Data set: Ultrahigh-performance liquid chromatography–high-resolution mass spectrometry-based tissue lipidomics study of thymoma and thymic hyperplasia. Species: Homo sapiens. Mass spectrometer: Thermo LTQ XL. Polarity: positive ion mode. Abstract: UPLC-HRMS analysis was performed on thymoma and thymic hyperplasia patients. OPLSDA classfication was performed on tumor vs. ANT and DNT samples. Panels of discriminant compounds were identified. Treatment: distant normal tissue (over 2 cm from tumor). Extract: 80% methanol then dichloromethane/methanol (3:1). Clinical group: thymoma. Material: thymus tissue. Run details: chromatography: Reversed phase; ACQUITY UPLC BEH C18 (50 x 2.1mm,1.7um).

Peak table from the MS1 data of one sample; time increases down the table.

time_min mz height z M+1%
14.91 788.612 6.0e3 - -
14.93 632.632 5.8e4 1 36
14.93 1136.799 2.7e4 1 69
14.93 677.689 1.7e4 1 47
14.93 662.642 1.2e4 1 34
14.93 251.143 1.2e4 - -
14.93 1153.825 8.6e3 1 53
14.94 708.510 8.1e4 - -
14.94 250.955 4.9e4 - -
14.94 798.679 3.0e4 1 38
14.94 956.787 2.4e4 1 71
14.96 651.674 4.8e4 1 41
14.96 930.772 2.9e4 1 68
14.98 928.756 1.6e4 1 56
14.98 902.740 8.9e3 - -
15.00 684.612 4.6e4 - -
15.00 844.676 3.6e4 1 52
15.00 958.803 3.0e4 1 58
15.00 920.706 6.7e3 - -
15.00 716.637 6.5e3 1 43
15.00 744.667 6.4e3 - -
15.01 870.691 2.8e4 1 65
15.01 803.697 1.1e4 1 50
15.01 818.659 1.0e4 1 50
15.03 940.793 5.3e4 1 54
15.03 652.657 1.1e4 - -
15.03 599.577 8.2e3 - -
15.05 894.691 1.3e4 1 47
15.05 670.608 1.2e4 1 47
15.05 897.709 5.5e3 - -
15.06 913.765 2.1e4 - -
15.06 974.746 1.1e4 1 48
15.08 885.660 4.5e4 1 44
15.08 203.927 7.7e3 - -
15.08 827.676 7.4e3 2 141
15.08 1019.639 5.5e3 - -
15.10 667.669 3.6e4 1 37
15.10 837.678 3.2e4 1 38
15.10 604.599 1.2e4 1 28
15.10 896.706 9.9e3 - -
15.10 953.646 7.8e3 1 42
15.10 828.690 7.8e3 1 48
15.10 674.642 7.2e3 - -
15.11 734.627 7.0e4 1 39
15.11 656.580 4.6e4 1 33
15.11 912.761 3.4e4 - -
15.11 685.614 1.8e4 1 23
15.11 815.778 1.1e4 - -
15.11 643.632 8.1e3 - -
15.13 482.952 1.7e4 2 50
15.13 805.809 1.2e4 1 61
15.13 746.626 6.0e3 - -
15.13 687.551 5.9e3 - -
15.15 788.673 2.8e4 1 53
15.15 760.642 2.3e4 1 52
15.15 828.643 1.4e4 1 43
15.15 884.731 7.0e3 - -
15.16 910.745 9.0e3 1 77
15.16 532.542 6.4e3 - -
15.18 907.213 1.7e4 - -
15.18 908.210 1.5e4 - -
15.18 196.798 1.2e4 - -
15.18 906.331 7.6e3 - -
15.18 676.657 5.6e3 - -
15.20 802.629 4.7e4 1 48
15.20 907.168 1.1e4 1 89
15.20 947.281 1.1e4 - -
15.20 964.316 9.6e3 1 48
15.20 907.185 8.9e3 1 89
15.20 962.317 8.1e3 - -
15.20 907.121 5.4e3 - -
15.21 957.265 3.8e4 1 80
15.21 103.811 3.2e4 - -
15.21 907.229 2.7e4 - -
15.21 103.923 2.5e4 - -
15.21 908.227 2.5e4 - -
15.21 104.034 2.0e4 - -
15.21 938.776 1.9e4 2 114
15.21 949.278 1.1e4 1 51
15.21 909.296 9.4e3 1 59
15.21 907.197 8.9e3 1 90
15.21 226.568 7.1e3 - -
15.21 226.818 7.0e3 - -
15.23 102.091 5.3e4 - -
15.23 909.212 1.1e4 1 45
15.23 963.317 9.2e3 - -
15.25 620.631 2.7e4 1 36
15.25 786.657 1.9e4 - -
15.25 948.281 1.1e4 - -
15.25 857.753 6.1e3 - -
15.25 640.621 5.6e3 1 58
15.26 560.574 1.9e4 1 34
15.26 637.658 1.3e4 1 32
15.26 794.684 1.3e4 - -
15.26 950.797 9.4e3 - -
15.28 822.715 9.0e3 1 62
15.28 878.741 7.4e3 - -
15.28 586.589 5.8e3 - -
15.28 861.734 5.6e3 - -
15.30 596.595 2.9e4 1 34
